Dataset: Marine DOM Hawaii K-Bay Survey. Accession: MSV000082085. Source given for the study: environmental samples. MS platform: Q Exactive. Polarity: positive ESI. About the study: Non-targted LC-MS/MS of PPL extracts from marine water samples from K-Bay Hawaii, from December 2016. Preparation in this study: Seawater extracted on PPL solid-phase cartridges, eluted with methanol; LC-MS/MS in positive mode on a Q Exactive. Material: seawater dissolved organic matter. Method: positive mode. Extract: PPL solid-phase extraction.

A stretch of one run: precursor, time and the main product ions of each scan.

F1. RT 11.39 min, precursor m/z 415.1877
VERY STRONG (above 70% of base peak): m/z 116.053 172.115 415.188
MEDIUM (10-30%): m/z 119.086 173.119
WEAK (below 10%): m/z 117.057 135.080 243.072 300.142 374.163

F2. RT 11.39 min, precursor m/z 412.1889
VERY STRONG (above 70% of base peak): m/z 371.163
MEDIUM (10-30%): m/z 372.166

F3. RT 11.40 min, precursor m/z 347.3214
VERY STRONG (above 70% of base peak): m/z 89.060
STRONG (30-70%): m/z 78.987 84.903 115.929 150.048 151.097 172.824

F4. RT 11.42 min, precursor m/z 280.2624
VERY STRONG (above 70% of base peak): m/z 81.070 95.086
STRONG (30-70%): m/z 83.086 97.101 109.101 123.117 133.101 245.226 263.237 280.263
MEDIUM (10-30%): m/z 93.070 100.076 105.070 107.086 111.117 114.091 119.085 121.101 135.117 137.132 147.117 149.132 161.132 163.148 165.164 175.148 246.229 264.240

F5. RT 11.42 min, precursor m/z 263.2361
VERY STRONG (above 70% of base peak): m/z 81.070 263.236
STRONG (30-70%): m/z 95.086 109.101 245.226
MEDIUM (10-30%): m/z 93.070 105.070 107.086 121.101 123.117 133.101 135.117 137.132 147.117 149.132 161.132 163.148 222.183 246.229
WEAK (below 10%): m/z 79.054 81.019 83.086 91.054 99.080 119.086 175.148 181.949 222.978

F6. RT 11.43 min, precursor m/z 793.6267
VERY STRONG (above 70% of base peak): m/z 81.019 250.178
STRONG (30-70%): m/z 221.175
MEDIUM (10-30%): m/z 94.026 136.074 150.089 164.104 178.120 192.136 206.152 220.167 222.179 236.162 266.172 283.264 362.303
WEAK (below 10%): m/z 108.042 122.058 155.070 192.153 248.163 251.181 267.176 294.167 371.163 493.318 538.492 775.494

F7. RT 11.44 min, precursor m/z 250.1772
VERY STRONG (above 70% of base peak): m/z 250.178
WEAK (below 10%): m/z 151.011 181.949 182.895 210.986

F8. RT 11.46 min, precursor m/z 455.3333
VERY STRONG (above 70% of base peak): m/z 455.334
STRONG (30-70%): m/z 371.163
WEAK (below 10%): m/z 90.977 116.053 172.115 184.889 252.876 373.160 415.188

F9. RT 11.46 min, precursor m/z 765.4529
VERY STRONG (above 70% of base peak): m/z 765.443
STRONG (30-70%): m/z 226.951
MEDIUM (10-30%): m/z 90.976 158.964 371.161 489.245
WEAK (below 10%): m/z 101.101 216.268 253.922 358.850

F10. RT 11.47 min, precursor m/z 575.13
VERY STRONG (above 70% of base peak): m/z 371.163
MEDIUM (10-30%): m/z 372.166 439.150
WEAK (below 10%): m/z 440.152

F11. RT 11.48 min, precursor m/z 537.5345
VERY STRONG (above 70% of base peak): m/z 282.278
STRONG (30-70%): m/z 281.295
MEDIUM (10-30%): m/z 283.282 299.305
WEAK (below 10%): m/z 300.308 537.535

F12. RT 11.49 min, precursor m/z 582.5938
VERY STRONG (above 70% of base peak): m/z 282.278
STRONG (30-70%): m/z 281.295
MEDIUM (10-30%): m/z 283.282 299.305 537.535 538.538
WEAK (below 10%): m/z 90.977 107.967 158.964 226.952 243.942 300.308
